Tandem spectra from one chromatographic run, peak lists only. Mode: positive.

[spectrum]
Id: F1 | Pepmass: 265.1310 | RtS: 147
     Ion m/z    Intensity
=========================
    105.0684           18
    111.0429           23
    117.0706           14
    121.0636           13
    125.0554           14
    128.0555           17
    129.0676           23
    139.0713           13
    141.0640           19
    143.0489           13
    143.0823           21
    145.0574           18
    158.0650           14
    159.0799           27
    163.0705           17
    171.0797           15
    187.1061           16
    189.0898           20
    189.9958           15
    193.0843          100
    194.0857           19
    195.0522           15
    196.1895           21
    201.1223           26
    205.0567           13
    207.0984           16
    209.1136           13
    214.0965           24
    219.1361           36
    222.0201           14
    229.1184           21
    231.1382           13
    236.0791           14
    247.1338           35
    248.1351           15
    249.1099           31

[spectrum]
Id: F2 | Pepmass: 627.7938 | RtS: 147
     Ion m/z    Intensity
=========================
    129.1033           12
    199.1076           12
    215.1019           12
    221.0806           21
    253.0900           21
    255.0109           12
    265.1438           18
    266.1532           12
    268.1647           12
    283.1504          100
    284.1539           17
    293.1147           12
    303.0914           12
    321.0952           12
    333.6780           12
    352.1498           15
    365.1358           21
    366.1389           27
    383.2139           12
    411.0305           12
    412.2138           14
    412.7251           14
    447.2452           12
    447.7660           12
    456.1905           18
    467.1879           18
    470.7770           14
    482.2691           12
    494.6822           12
    521.1972           14
    555.9119           15
    575.3115           14
    579.2874           20
    595.2794           18
    596.3148           15
    625.3333           16

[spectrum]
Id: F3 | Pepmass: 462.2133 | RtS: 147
     Ion m/z    Intensity
=========================
     98.9742            5
    105.0662            6
    111.0417            7
    131.0825            4
    133.0651            4
    141.0720            4
    145.0661            7
    146.0552            4
    146.1009            4
    147.0784            5
    149.0935            4
    159.1131            6
    173.0553            4
    176.0761            4
    185.1275            4
    193.1107            4
    197.0900            6
    201.1255            4
    205.1234            4
    213.0535            5
    217.1202            6
    219.1146            4
    220.0485            4
    221.0465            4
    229.1205            5
    247.1319           20
    248.1331            9
    265.1417          100
    266.1451           23
    283.1516           16
    297.2245            4
    321.1115            5
    340.1115            5
    395.8326            4
    406.7570            5
    448.2296            4

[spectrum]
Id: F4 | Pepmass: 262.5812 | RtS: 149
     Ion m/z    Intensity
=========================
    103.0503           34
    117.0526           34
    121.1051           41
    123.0756           43
    131.0779           37
    133.0932           36
    134.0767           34
    141.0696           36
    142.0726           43
    145.1005           41
    150.0880           34
    153.0866           43
    167.1050           36
    170.1229           43
    171.0785           39
    181.0814           36
    187.1117           39
    189.0925           34
    189.9301           43
    193.0611           43
    203.0998           43
    205.0965           34
    210.1573           34
    211.0529           39
    219.1470           37
    225.1067           43
    226.1180           37
    227.1277           36
    232.0580           43
    242.0425           34
    244.1550           37
    246.1832           36
    251.0824          100
    251.1775           39
    260.1862           95
    260.2347           36

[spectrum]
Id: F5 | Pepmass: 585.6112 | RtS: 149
     Ion m/z    Intensity
=========================
    129.0992          100
    148.1193           27
    157.0627           30
    171.0754           33
    199.0700           48
    217.0829           34
    250.0791           31
    253.0879           95
    267.1240           39
    270.1414           39
    270.1839           26
    281.1325           26
    283.1513           48
    284.1541           43
    293.1489           28
    297.1768           30
    324.0877           29
    325.1567           48
    337.1027           54
    357.2244           29
    365.1385           45
    383.2101           28
    397.1312           33
    399.7306           27
    403.2043           31
    466.1127           29
    472.2518           32
    480.2179           36
    481.7411           42
    482.2377           49
    502.7229           27
    529.0656           28
    550.2941           30
    566.3672           27
    571.7217           31
    583.4711           28

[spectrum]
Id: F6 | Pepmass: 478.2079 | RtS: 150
     Ion m/z    Intensity
=========================
     97.0285           19
    107.0477           41
    115.0379           59
    123.0426           13
    133.0485          100
    145.0490           30
    149.0605           21
    149.0947           48
    150.0753           28
    151.0801           14
    163.0580           19
    173.0937           19
    191.1045           21
    203.0645           21
    205.0710           16
    207.1047           17
    209.1149           33
    213.0942           13
    215.1046           21
    223.0572           19
    233.1146           16
    241.0650           21
    246.1147           17
    250.0737           12
    251.1221           13
    259.0769           44
    263.1250           26
    264.1230           16
    275.1269           27
    281.1383           27
    295.0986           45
    296.1057           16
    299.1479           16
    329.1560           23
    337.1043           18
    346.1752           15

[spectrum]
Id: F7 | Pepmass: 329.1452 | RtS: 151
     Ion m/z    Intensity
=========================
    102.0538            8
    102.0879            9
    105.0319           15
    107.0489           28
    110.9733            8
    115.0523           10
    123.0801           17
    131.0439            7
    132.0929            7
    135.0732            7
    145.0664           10
    147.0373           10
    147.1201            9
    149.0591          100
    162.0678           13
    174.9541            8
    175.0488            8
    185.0384           10
    185.0573           14
    193.0666            9
    198.1046            9
    209.1194           11
    215.1027           16
    216.0735            8
    246.1365            8
    250.0760            8
    257.2702            8
    263.1261            8
    267.2703           11
    285.1100            9
    285.2734            8
    297.1520           11
    310.2164            9
    311.2012            9
    327.0761           19
    327.1444            9

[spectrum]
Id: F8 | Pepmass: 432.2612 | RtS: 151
     Ion m/z    Intensity
=========================
    131.0686            4
    133.0848           35
    134.0874            5
    175.0922            2
    177.1107           24
    178.1130            5
    221.1369            9
    239.1458            3
    265.1637            4
    283.1751            3
    303.0861            3
    311.2000            2
    327.1974            5
    371.2251            6
    397.2449            3
    415.2520          100
    416.2544           20
    417.2574            7

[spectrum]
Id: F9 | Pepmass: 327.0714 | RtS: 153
     Ion m/z    Intensity
=========================
     91.0517           15
     94.9901           16
    105.0356           14
    123.0414           25
    123.0602           18
    124.0458           19
    134.0790           14
    135.0430           15
    135.0777           16
    147.0428           30
    161.0593           15
    175.0372          100
    176.0415           18
    177.0536           27
    177.1223           15
    177.1646           16
    184.9868           16
    195.0688           15
    203.0204           14
    205.0459           28
    217.0468           14
    225.8937           16
    238.9992           14
    240.0392           16
    285.2759           21
    287.2724           16
    290.0761           16
    291.1539           14
    294.0446           16
    300.1443           15
    303.2868           25
    307.1546           16
    309.0710           26
    325.1648           22
    325.1958           21
    325.2758           16

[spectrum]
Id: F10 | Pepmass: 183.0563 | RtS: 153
     Ion m/z    Intensity
=========================
     95.0480           15
     95.0753            5
     96.0537            6
     97.0278            6
     97.9680            5
     98.0251            5
    110.0682            5
    111.9682            9
    115.0500            5
    121.0263            5
    121.1051            5
    123.0422          100
    123.0668            5
    124.0435            9
    125.0213            9
    126.0266            6
    126.0623            5
    131.0415            7
    137.0968            6
    140.0444           36
    141.0475            5
    141.0861           10
    144.0391            6
    145.0166            5
    146.0600            5
    149.0546            6
    151.0641            6
    155.0321            5
    155.0682           52
    156.0724           15
    157.9738            6
    160.0592            6
    162.0499            7
    163.0385            5
    169.0742            6
    181.0482           10

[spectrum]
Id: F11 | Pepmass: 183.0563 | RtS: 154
     Ion m/z    Intensity
=========================
     95.0479           26
     96.0510            4
     97.0268            5
     97.9686            8
     99.0850            2
    109.0278            2
    121.0963            3
    122.1004            2
    123.0431          100
    123.0856            3
    123.1180            4
    124.0466            6
    125.0213            5
    131.0506            2
    140.0452           33
    151.0540            2
    153.0471            2
    155.0689           44
    156.0402            2
    156.0713            3
    159.0360            2
    159.9676            2
    181.0482            8
    181.0809            2

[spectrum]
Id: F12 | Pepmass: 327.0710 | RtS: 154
     Ion m/z    Intensity
=========================
    105.0348           29
    105.0723           22
    106.0384           23
    109.0974           21
    111.0759           22
    119.0477           37
    123.0432           45
    126.0980           20
    147.0449           54
    155.1102           24
    159.0948           20
    175.0378          100
    175.1091           23
    177.0515           47
    178.0549           22
    189.0511           21
    194.0981           26
    196.0252           24
    199.0963           22
    205.0472           37
    206.0603           23
    221.0789           24
    231.0716           20
    250.0726           21
    256.1169           21
    265.2489           21
    267.0913           21
    284.1873           25
    285.2794           39
    292.1963           22
    302.0002           30
    303.2972           21
    309.0759           32
    311.1938           29
    325.1619           30
    325.1909           41

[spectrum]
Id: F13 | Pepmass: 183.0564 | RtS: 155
     Ion m/z    Intensity
=========================
     95.0114            4
     95.0489           20
     96.0490            4
     97.9650            6
     98.9624            4
    107.0481            3
    111.9640            3
    115.9732            3
    121.0942            4
    123.0421          100
    124.0467           17
    125.0207           12
    125.0594            9
    126.0534            4
    131.0848            4
    133.1024            3
    137.0573            4
    137.0978            4
    140.0090            4
    140.0455           32
    141.0517            4
    142.9959            6
    144.0463            4
    151.0688            3
    153.0527            9
    155.0336            4
    155.0683           50
    156.0719            6
    159.9695            6
    163.9410            3
    163.9613            4
    165.0874            7
    166.0606            5
    170.0544            8
    181.0461           11
    181.1189            6

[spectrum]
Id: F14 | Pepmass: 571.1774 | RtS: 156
     Ion m/z    Intensity
=========================
    117.0011            7
    147.0807            6
    153.0539            6
    165.0529            7
    167.0680           14
    168.0754            8
    181.0474          100
    181.0816           10
    182.0479           13
    183.0560            6
    199.0576            9
    211.0972            6
    219.0997           10
    221.0762           11
    237.1099            7
    239.0640            7
    239.0897           14
    239.1255            6
    240.0911            6
    241.0655            6
    253.0984           10
    261.1063            9
    279.1194            6
    290.1137            6
    291.1135            7
    297.1178            7
    319.1125           15
    325.0865            9
    327.0581            8
    337.1132           17
    343.0998           28
    365.1387            9
    366.1331            7
    475.1508            7
    535.1694            7
    569.2039           16

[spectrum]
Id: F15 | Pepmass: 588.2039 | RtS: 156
     Ion m/z    Intensity
=========================
    105.0334           10
    121.0615           10
    129.0623            9
    139.0462            8
    146.0770           11
    154.0623            9
    164.0786            8
    181.0484          100
    182.0519           13
    199.0554           16
    211.0964            8
    246.1303            8
    253.1066           13
    271.0900            8
    295.0412            9
    301.0270            8
    309.0724            8
    309.1529            9
    311.1416            9
    317.0930            8
    319.1091           12
    325.1230            8
    333.1229            9
    343.1007           40
    344.0984           11
    350.1802            8
    380.9019            8
    413.1496           10
    447.1698           10
    468.1755            8
    469.6823            8
    498.1332            8
    513.1677            8
    540.1949            9
    569.2764            8
    579.9564           11

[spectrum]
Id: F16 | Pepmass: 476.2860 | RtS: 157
     Ion m/z    Intensity
=========================
    120.0834            3
    131.0669            8
    133.0642            4
    133.0840           23
    143.1029            3
    175.0931            4
    177.1102           15
    178.1090            3
    181.0548            4
    221.1360            8
    222.1002            4
    222.1328            3
    235.0905            4
    255.0365            4
    261.1030            3
    265.1573           11
    267.1923            3
    277.1028            3
    279.1307            7
    285.0328            4
    291.1202            3
    299.0949            4
    305.1111            4
    307.0833            4
    308.1434            4
    309.1831            5
    309.2227            4
    319.0893            4
    385.1977            4
    389.1331            4
    415.2568            5
    418.0172            4
    441.2748            3
    459.2782          100
    460.2799           21
    461.2865           10

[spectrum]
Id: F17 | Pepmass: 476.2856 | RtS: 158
     Ion m/z    Intensity
=========================
    131.0696            4
    133.0846           27
    134.0883            4
    147.0734            2
    161.0469            2
    175.0936            4
    177.1115           18
    178.1154            5
    221.1373           15
    222.1476            3
    233.0829            3
    265.1620           12
    267.1546           10
    268.0575            2
    268.1539            3
    280.1234            3
    283.1726            4
    309.1811            3
    311.1416            2
    320.1129            3
    321.1038            4
    326.1060            3
    327.1965            2
    329.1360            3
    353.2162            7
    371.2243            5
    391.1020            2
    395.0777            2
    397.2441            3
    399.1624            2
    415.2531            9
    416.2505            3
    441.2641            3
    459.2784          100
    460.2831           24
    461.2850            7

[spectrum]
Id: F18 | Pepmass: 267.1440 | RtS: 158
     Ion m/z    Intensity
=========================
    115.0535           10
    116.0614            5
    117.0684            4
    128.0579            5
    129.0694            6
    131.0826            3
    132.0564            2
    132.0860            2
    141.0683            7
    142.0721            3
    143.0452            3
    144.0560            5
    145.0651            4
    155.0590            4
    159.0448            3
    159.0792            4
    160.0554            3
    172.0474            3
    173.0575            3
    187.0734            5
    188.0791            3
    189.0515            4
    189.0880            4
    199.0712            3
    204.0763            7
    205.0836            3
    207.0972            5
    219.0977            6
    221.1169            4
    231.1006            2
    234.0895            2
    237.1102            3
    249.1103          100
    250.1133           22
    251.1110            3
    265.1382           10

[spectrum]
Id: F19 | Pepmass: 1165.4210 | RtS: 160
     Ion m/z    Intensity
=========================
    204.0782            2
    219.0974            2
    231.1039            2
    237.1076            2
    249.1110          100
    250.1131           17
    251.1228            2
    267.1211           55
    268.1250            9
    421.1841            4
    429.1768            3

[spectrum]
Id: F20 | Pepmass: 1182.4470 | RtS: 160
     Ion m/z    Intensity
=========================
    116.0588            2
    159.0765            2
    181.0520            2
    187.0695            2
    189.0871            4
    193.0831            2
    237.1070            2
    248.2119            2
    249.1100          100
    250.1144           12
    251.1225            6
    267.1211           39
    268.1241            5
    269.1312            2
    318.0636            2
    369.0826            2
    411.1676            2
    413.1413            2
    421.1811            9
    422.1883            6
    429.1745            3
    453.0875            3
    557.2534            2
    563.1260            2
    575.2019            3
    576.2037            2
    600.2621           35
    601.2635            8
    602.2579            3
    605.2182           23
    606.2249            8
    610.1732            2
    804.4347            3
    893.3142            3
    894.3009            2
    970.9507            2

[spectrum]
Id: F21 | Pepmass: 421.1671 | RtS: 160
     Ion m/z    Intensity
=========================
    116.0588            5
    128.0624            8
    131.0816            9
    132.0814            5
    144.0522            8
    144.0869            5
    151.0395            5
    159.0774            5
    159.1024            5
    167.0685           10
    169.0749            5
    170.0695            5
    173.0972            5
    178.0603            6
    181.0547            5
    184.0489            5
    187.0743            5
    190.0627            5
    201.0565            6
    204.0627            5
    216.0705            5
    237.0970            5
    249.1105          100
    249.1776            5
    250.1120           11
    259.0846            5
    277.1431            5
    301.0958            5
    323.1399            5
    323.1649            5
    330.1321            5
    341.1022            5
    367.1998            5
    375.2269            5
    401.1389            5
    401.2265            7

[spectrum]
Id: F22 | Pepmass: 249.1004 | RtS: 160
     Ion m/z    Intensity
=========================
    103.0543           29
    105.0673           21
    110.1037           16
    115.0523           86
    116.0589           21
    117.0653           22
    127.0486           25
    128.0591           44
    129.0667           47
    131.0471           22
    131.0834           32
    141.0667          100
    141.0870           16
    145.0645           21
    153.0686           21
    157.0625           49
    159.0776           99
    161.0908           22
    171.0433           30
    171.0804           34
    173.0928           26
    174.0626           23
    175.0683           24
    185.0554           16
    187.0740           90
    188.0766           33
    189.0903           62
    190.0978           31
    204.0745           20
    205.0832           19
    208.1917           20
    216.0723           17
    217.0829           19
    219.1002           29
    221.1149           31
    231.0978           42

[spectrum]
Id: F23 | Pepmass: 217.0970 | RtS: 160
     Ion m/z    Intensity
=========================
     93.0700            8
    101.0550            7
    103.0553            7
    105.0300            8
    111.0425           26
    113.0564            7
    115.0530           14
    124.0480            7
    128.0622           13
    129.0661           14
    131.0475           14
    131.0810            6
    132.9740            8
    133.0657            8
    144.0567           11
    145.0638           12
    154.0104            7
    155.0689           55
    157.0641           10
    159.0723            6
    160.0542            7
    160.9938            9
    169.0667            9
    173.0796          100
    181.0841            6
    181.1232            8
    186.0636           12
    187.0558           14
    189.0900           34
    190.0917            8
    192.1173            6
    197.1263            9
    199.0952           20
    200.0681            6
    200.0904            6
    201.0883           20

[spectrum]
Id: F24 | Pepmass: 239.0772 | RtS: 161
     Ion m/z    Intensity
=========================
     93.0700           22
    103.0523           18
    105.0298           46
    105.0641           21
    106.0384           18
    109.1005           21
    115.0512           39
    116.0610           22
    121.1007           22
    127.0486           23
    128.0633           19
    132.0517           21
    136.0800           19
    137.0908           26
    139.0749           25
    144.0510           20
    145.0502           26
    150.9124           21
    151.0381           20
    157.0642           34
    159.0783           25
    161.0896           22
    163.0737           84
    164.0784           37
    174.0663           26
    175.0776           18
    181.0627           20
    189.0652           26
    189.0898           35
    190.0932           35
    197.0733           21
    201.0874           19
    219.1014          100
    222.1030           24
    223.1143           19
    237.0869           39

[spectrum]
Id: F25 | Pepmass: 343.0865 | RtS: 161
     Ion m/z    Intensity
=========================
     97.0258            4
    105.0319           46
    123.0822            4
    127.9736            4
    128.0579            4
    129.0644            5
    133.0657            4
    137.0256            4
    139.0742            4
    140.0444            7
    142.0773            4
    147.0444            5
    159.0748            4
    163.0385            5
    163.0736          100
    164.0787            6
    165.0744            4
    181.0470           72
    182.0547            6
    183.0558            6
    183.1096            5
    208.0024            5
    219.0969            4
    241.1031            5
    245.9305            4
    257.0819            5
    283.0739            5
    289.1712            4
    299.7071            4
    307.1963            4
    311.2360            5
    324.1985            6
    325.0924           12
    327.0877            6
    329.0997            4
    341.1836            5

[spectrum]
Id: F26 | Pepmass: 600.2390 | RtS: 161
     Ion m/z    Intensity
=========================
    129.0690            4
    151.0810            3
    159.0789            9
    161.0644            3
    163.0721            5
    167.0679            8
    173.0578            4
    179.0493            3
    181.0492            5
    187.0733           14
    189.0878            5
    199.0732            5
    203.0658            4
    207.0973            4
    219.0981            4
    222.0812            4
    231.1026            5
    235.9935            3
    249.1104          100
    250.1134           16
    251.1197            7
    267.1209           48
    268.1259            9
    269.1260            4
    283.1505            4
    337.0973            3
    344.1582            3
    365.1327           11
    387.1704            3
    405.1850           11
    406.1941            4
    411.1620            3
    423.2062            3
    424.1995            4
    521.1817            3
    594.6800            4

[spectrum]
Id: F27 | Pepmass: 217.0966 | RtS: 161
     Ion m/z    Intensity
=========================
    105.0317            6
    109.0652            7
    111.0423           41
    115.0544            6
    117.0645            6
    119.0681            8
    122.9610            6
    127.0726            8
    128.0816            6
    129.0542           19
    131.0507            6
    132.9718            6
    141.0130            6
    151.0359            7
    155.0683           62
    155.1104            8
    156.0716           18
    157.0623            7
    157.0851           12
    159.0820           13
    164.0760            6
    173.0485            7
    173.0786          100
    174.0706            8
    177.0536            6
    179.0033            6
    181.0853           11
    186.0701            7
    189.0886           32
    197.0439            6
    199.0948           28
    201.0882           10
    205.0311            7
    214.1111            6
    215.0139            6
    215.0547           10

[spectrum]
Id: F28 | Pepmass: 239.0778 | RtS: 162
     Ion m/z    Intensity
=========================
    101.0860           17
    105.0313           46
    106.0355           29
    108.0564           14
    115.0523           14
    120.0573           19
    123.0801           14
    131.0812           15
    137.0955           18
    147.0444           15
    148.0394           15
    149.1329           18
    161.0872           14
    163.0724          100
    164.0777           26
    165.0822           16
    171.0708           17
    179.0858           18
    182.0915           15
    184.9869           19
    187.0749           17
    189.0866           20
    193.0858           15
    201.0819           18
    204.0558           21
    219.0980           42
    220.1017           13
    223.1294           22
    237.1483           25

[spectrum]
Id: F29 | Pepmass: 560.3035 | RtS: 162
     Ion m/z    Intensity
=========================
    101.0560            7
    107.0481            9
    111.0445            8
    129.0555            8
    129.1033           14
    133.0835           15
    136.0847            8
    137.0583            8
    150.0589            7
    177.1088            7
    181.0489            7
    203.0347            9
    227.1476            7
    243.1636            8
    261.1113           11
    272.1220            7
    273.1331            7
    289.9239            7
    292.0843            7
    294.9933            7
    305.1543            9
    312.2014            7
    337.1019           11
    343.1028           12
    349.1892           16
    350.0609            7
    365.1367           22
    442.0677            7
    525.2775            7
    543.2993          100
    544.3083           29
    551.6638            7
    557.6625            9
    557.6994           11
    558.0187            8
    558.3224           20

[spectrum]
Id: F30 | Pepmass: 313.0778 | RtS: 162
     Ion m/z    Intensity
=========================
    105.0322           35
    121.0986            7
    125.0558            8
    125.0976            8
    128.0816            6
    143.0483            6
    148.9382            7
    149.0578          100
    150.0645           13
    150.9857            6
    151.0361           29
    161.0645            7
    169.0472            8
    173.0737           10
    177.0510           12
    177.0903           15
    183.1393            6
    199.1217            7
    211.0703           10
    213.0651            7
    215.1072            7
    217.1532            7
    219.0735            8
    222.0882            8
    225.0866            7
    227.0847            9
    231.1322            7
    239.0977           10
    241.0507            7
    241.0847            7
    251.2374            8
    263.0841            7
    283.1294            7
    294.2152            7
    299.0605            7
    311.1555            7

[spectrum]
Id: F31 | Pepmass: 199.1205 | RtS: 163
     Ion m/z    Intensity
=========================
     92.0791           47
    103.0524           52
    105.0316           34
    109.0611           40
    111.0780           38
    113.0924           47
    127.1127           40
    129.0577           38
    131.9718           43
    135.0768           38
    135.1135           45
    140.0443          100
    151.1030           36
    155.0703           40
    155.1079           34
    156.9852           33
    157.0477           36
    165.0541           43
    166.0530           45
    177.0378           34
    178.0683           36
    179.0566           40
    179.1058           69
    181.0826           38
    183.0694           34
    183.0989           76
    183.1339           33
    184.1011           36
    187.0613           57
    193.0334           34

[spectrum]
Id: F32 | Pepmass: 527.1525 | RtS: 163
     Ion m/z    Intensity
=========================
    104.1025            3
    138.0633            2
    140.0490            2
    151.0419            3
    153.0532            3
    161.9921            2
    171.0656            3
    172.0682            2
    181.0476           23
    185.0791            6
    186.1136            2
    187.0695            2
    199.0605            2
    211.0934            2
    249.1148            2
    267.1638            2
    289.1560            2
    301.1097            2
    330.2008            2
    343.1009            8
    359.0981            2
    367.0687            2
    388.1218            2
    405.7152            2
    434.1901            2
    453.2315            2
    522.6099            2
    525.2852          100

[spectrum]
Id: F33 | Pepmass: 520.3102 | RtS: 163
     Ion m/z    Intensity
=========================
    131.0702            3
    133.0847           20
    134.0893            5
    153.0842            2
    171.1124            2
    173.1260            2
    175.0928            2
    177.1099           20
    219.0962            4
    219.1080            3
    221.1366           11
    222.1450            6
    228.0565            2
    241.1417            4
    251.1209            2
    253.0812            2
    264.9772            2
    265.1637            7
    266.1678            2
    269.1033            2
    283.1483            2
    283.1746            3
    309.1899            8
    327.2011            5
    328.1952            2
    349.1391            2
    353.2231            4
    365.1371            3
    371.2266            4
    425.1608            2
    445.1245            2
    459.2828            4
    460.2867            3
    503.3032          100
    504.3087           28
    505.3125            5

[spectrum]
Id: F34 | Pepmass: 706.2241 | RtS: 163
     Ion m/z    Intensity
=========================
    105.0296           11
    129.0713            5
    141.0460            5
    163.0782            7
    165.0809            5
    177.0113            4
    180.0903            4
    181.0480           20
    183.0586            4
    193.9931            4
    237.1373            4
    240.1379            5
    258.9983            4
    259.1615            4
    289.0073            4
    301.0945            4
    336.6701            5
    339.1150            4
    343.1025           14
    343.1368            9
    364.1682            4
    364.9767            7
    365.1343          100
    366.0600            4
    366.1341           14
    367.1356            8
    389.1176           10
    390.1141            6
    442.0636            4
    461.1938            5
    470.0743            5
    478.1217            4
    479.3049            4
    597.2235            4
    607.3576            6
    618.1552            4

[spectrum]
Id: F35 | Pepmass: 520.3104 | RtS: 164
     Ion m/z    Intensity
=========================
     95.0580            5
    131.0667            4
    133.0855           14
    153.0498            4
    159.1025            5
    177.1108           18
    185.0546            5
    207.0649            6
    217.1035            5
    219.1182            5
    221.1387           15
    222.1398            6
    239.0886            6
    244.0698            5
    259.1488            5
    265.1633           14
    277.1367            5
    281.1321           17
    283.1463            6
    283.1786            6
    291.0457            4
    303.1037            5
    309.1898           10
    341.0767            6
    353.2163            4
    397.2310            6
    398.1265            4
    411.1114            4
    431.1631            5
    459.2763            7
    461.2794            4
    491.9536            5
    503.3036          100
    504.3094           24
    505.3043            9
    517.1613            5

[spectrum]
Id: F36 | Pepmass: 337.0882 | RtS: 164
     Ion m/z    Intensity
=========================
    105.0296           52
    105.0661           48
    114.0671           35
    130.9779           37
    132.0609           48
    137.9746           46
    145.0503           54
    145.0934           44
    153.0547           37
    155.0560           44
    157.0154           43
    158.1035           44
    199.0965           37
    201.0397           37
    204.9971           41
    207.0693           39
    208.1001           41
    211.1311           41
    215.0257           37
    219.0177           43
    223.1266           52
    225.1118           37
    234.9991           39
    238.9675           50
    247.0513           48
    247.1670           43
    266.1340           44
    291.1033           41
    312.0709           43
    317.1851           39
    320.0219           44
    328.2277           43
    331.0534           41
    335.0125           41
    335.1166           41
    335.1441          100

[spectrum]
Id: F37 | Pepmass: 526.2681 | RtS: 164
     Ion m/z    Intensity
=========================
    127.0375           28
    130.0671           31
    131.0872           34
    137.0234           28
    143.9796           35
    147.0443           35
    151.0353           41
    152.0357           28
    167.0717           32
    181.0548           39
    185.1250           39
    199.9671           32
    207.0585           30
    209.0583           28
    213.0855           30
    219.0974          100
    220.0988           62
    221.0792           46
    223.0434           28
    225.0790           41
    226.0853           31
    258.0937           38
    265.0989           50
    267.1602           36
    281.1314           51
    283.1492           88
    284.1554           39
    296.0940           36
    302.1457           35
    304.0744           31
    314.0979           31
    331.1994           32
    338.1091           32
    370.0651           30
    494.2758           41
    523.2603           39

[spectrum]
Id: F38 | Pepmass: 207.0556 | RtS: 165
     Ion m/z    Intensity
=========================
     91.0528            4
    105.0323            3
    107.0489            2
    118.0377            2
    119.0474           23
    123.0795            3
    133.0252            3
    134.0385            2
    147.0423           37
    148.0473            4
    149.0212            4
    149.0925            4
    151.1097            3
    157.0390            7
    161.0939            2
    164.0412            3
    175.0369          100
    176.0400           16
    177.0140            2
    177.0433            2
    179.0685            5
    189.1255            3
    192.0403           20
    193.0434            4

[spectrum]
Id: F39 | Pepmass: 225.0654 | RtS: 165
     Ion m/z    Intensity
=========================
     91.0528            2
    118.0394            3
    119.0468            6
    121.0267            2
    132.0182            3
    147.0432           13
    149.0215            5
    175.0376           47
    176.0406            4
    183.0647            3
    192.0404            7
    207.0641          100
    208.0672           13
    209.0706            2

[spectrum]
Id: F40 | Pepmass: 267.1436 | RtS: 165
     Ion m/z    Intensity
=========================
     95.0851           11
     99.0802           12
    102.0478           15
    115.0715           12
    123.0382           11
    123.1132           11
    126.0656           12
    129.0533           15
    131.0871           24
    141.0911           25
    145.0623           16
    147.0421           22
    147.0759           13
    161.0570           11
    165.0018           12
    173.0580           13
    175.0393           22
    185.1195           12
    201.0876           12
    201.1243           13
    204.0900           12
    205.1194           22
    207.0651           69
    208.1001           26
    218.1036           13
    221.1154           13
    225.0312           12
    229.0815           13
    238.0629           12
    249.1129           18
    250.2018           15
    252.1207           11
    260.1162           11
    265.0760           15
    265.1063           25
    265.1400          100

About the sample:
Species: Homo sapiens
Acquired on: maXis
Preparation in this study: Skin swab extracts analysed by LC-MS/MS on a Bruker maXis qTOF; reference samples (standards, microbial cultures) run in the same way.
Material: skin swab
Study: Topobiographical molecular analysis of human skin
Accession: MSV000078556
